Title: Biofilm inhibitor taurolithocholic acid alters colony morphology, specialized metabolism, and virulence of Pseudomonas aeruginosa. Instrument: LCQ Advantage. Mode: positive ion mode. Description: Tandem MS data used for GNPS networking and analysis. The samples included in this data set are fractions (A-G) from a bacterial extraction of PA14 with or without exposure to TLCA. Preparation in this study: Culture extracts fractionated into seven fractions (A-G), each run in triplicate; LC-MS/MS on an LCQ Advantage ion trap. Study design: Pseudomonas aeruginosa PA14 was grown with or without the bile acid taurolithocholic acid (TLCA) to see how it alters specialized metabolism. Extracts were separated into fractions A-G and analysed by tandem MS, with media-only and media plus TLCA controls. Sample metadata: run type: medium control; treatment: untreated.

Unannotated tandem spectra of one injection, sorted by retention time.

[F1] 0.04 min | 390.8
strong (>30%): 148.9 166.7 278.6
medium (5-30%): 260.4
weak (<5%): 111.6 112.5 165.6 257.4 258.3 259.5

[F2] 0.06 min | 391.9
strong (>30%): 148.9 166.7 278.7
medium (5-30%): 260.3
weak (<5%): 112.5 148.3 150.1 167.7 256.9 277.7 279.7

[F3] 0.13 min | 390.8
strong (>30%): 148.9 166.7 278.7
medium (5-30%): 112.5 260.3
weak (<5%): 148.2 259.1 277.9

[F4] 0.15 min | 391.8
strong (>30%): 148.9 166.6 278.6
medium (5-30%): 260.5
weak (<5%): 110.5 112.6 149.8 258.0 259.6 276.9 277.9 279.8

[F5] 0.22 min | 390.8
strong (>30%): 148.9 166.7 278.6
medium (5-30%): 259.8 260.5
weak (<5%): 112.5 120.9 165.0 259.0

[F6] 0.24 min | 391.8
strong (>30%): 148.9 166.6 278.6
medium (5-30%): 259.6 260.5
weak (<5%): 112.6 148.2 149.9 277.7

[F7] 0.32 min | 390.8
strong (>30%): 148.9 166.7 278.6
medium (5-30%): 259.7 260.5
weak (<5%): 112.6 277.6

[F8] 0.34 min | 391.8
strong (>30%): 148.9 166.6 278.7
medium (5-30%): 259.8 260.5
weak (<5%): 112.5 149.9 258.8 261.3 277.8 279.4

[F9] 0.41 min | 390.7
strong (>30%): 148.9 166.6 278.6
medium (5-30%): 260.3
weak (<5%): 111.5 112.6 165.9 259.3 277.4

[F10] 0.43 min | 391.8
strong (>30%): 148.9 166.7 278.7
medium (5-30%): 259.8 260.5
weak (<5%): 112.6 149.6 165.5 261.7 277.7 279.6

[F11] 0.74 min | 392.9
strong (>30%): 148.9 149.9 166.7 278.5 279.6
medium (5-30%): 167.7 260.3 261.4 280.6
weak (<5%): 111.5 112.6 121.1 165.6 168.6 252.5

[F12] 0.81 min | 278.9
strong (>30%): 148.8 166.8 204.3
medium (5-30%): 147.9 242.8 249.5 260.8 278.7
weak (<5%): 216.7

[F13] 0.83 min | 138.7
strong (>30%): 94.7 120.4
medium (5-30%): 56.8 82.5 92.7 110.8 121.0 138.7

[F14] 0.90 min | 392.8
strong (>30%): 148.9 149.9 166.6 278.6 279.7
medium (5-30%): 150.9 167.7 260.3 261.3 278.0
weak (<5%): 111.6 112.5 113.6 120.8 151.5 168.6 189.9 280.9

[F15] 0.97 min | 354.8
strong (>30%): 284.6 354.8
medium (5-30%): 266.8 339.0
weak (<5%): 144.7

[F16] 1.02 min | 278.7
strong (>30%): 148.9 204.5
medium (5-30%): 105.3 120.8 166.8 202.8 217.6

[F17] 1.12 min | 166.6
strong (>30%): 148.8
medium (5-30%): 104.8 108.7 120.7 131.0 138.9 166.8
weak (<5%): 138.2

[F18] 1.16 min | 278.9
strong (>30%): 148.9 204.6
medium (5-30%): 166.6 203.9 249.3 250.1 260.9
weak (<5%): 149.7 222.8

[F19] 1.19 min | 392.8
strong (>30%): 148.9 149.8 166.7 278.6 279.7
medium (5-30%): 150.6 167.6 260.7 261.6 280.7
weak (<5%): 110.8 112.4 226.0 259.5 277.6

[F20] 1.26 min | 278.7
strong (>30%): 149.0 204.5
medium (5-30%): 166.6 222.9 250.8 260.9
weak (<5%): 168.7

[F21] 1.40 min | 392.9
strong (>30%): 148.9 149.9 166.6 278.7 279.6
medium (5-30%): 150.9 167.5 260.1 260.8 261.5 262.2 280.8
weak (<5%): 110.4 112.3 113.6 226.7 258.4 277.4

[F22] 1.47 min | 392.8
strong (>30%): 148.9 149.9 166.6 278.6 279.7
medium (5-30%): 112.5 167.7 259.1 260.3 261.3 280.7
weak (<5%): 113.6 148.1 151.0 168.5 262.4 276.6

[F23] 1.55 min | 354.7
strong (>30%): 266.9 284.5
medium (5-30%): 152.8 354.6
weak (<5%): 283.7 302.1 338.6

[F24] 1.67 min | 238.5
strong (>30%): 162.7
medium (5-30%): 163.5 170.3 192.5
weak (<5%): 220.9

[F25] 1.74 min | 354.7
strong (>30%): 266.9 284.6 354.8
medium (5-30%): 242.9 300.2

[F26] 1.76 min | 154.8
strong (>30%): 108.7 136.7 154.8
medium (5-30%): 80.8 94.0 98.7 126.0 135.9
weak (<5%): 95.9

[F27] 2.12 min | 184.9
strong (>30%): 155.7 166.6
medium (5-30%): 96.8 110.9 128.5 139.7 156.9 184.9

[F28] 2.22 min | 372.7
strong (>30%): 355.8 356.8
medium (5-30%): 129.8 284.8 355.1
weak (<5%): 268.1

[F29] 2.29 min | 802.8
strong (>30%): 706.6 771.2 803.1
medium (5-30%): 324.3 404.1 426.1 471.8 568.9 614.0 675.0 769.6 788.8

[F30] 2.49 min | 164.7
strong (>30%): 104.9 131.7 132.7 133.6 149.6 150.5 164.7
medium (5-30%): 89.6 102.7 104.0 117.7 119.5 120.7 130.7 134.5 145.6 146.4 149.0
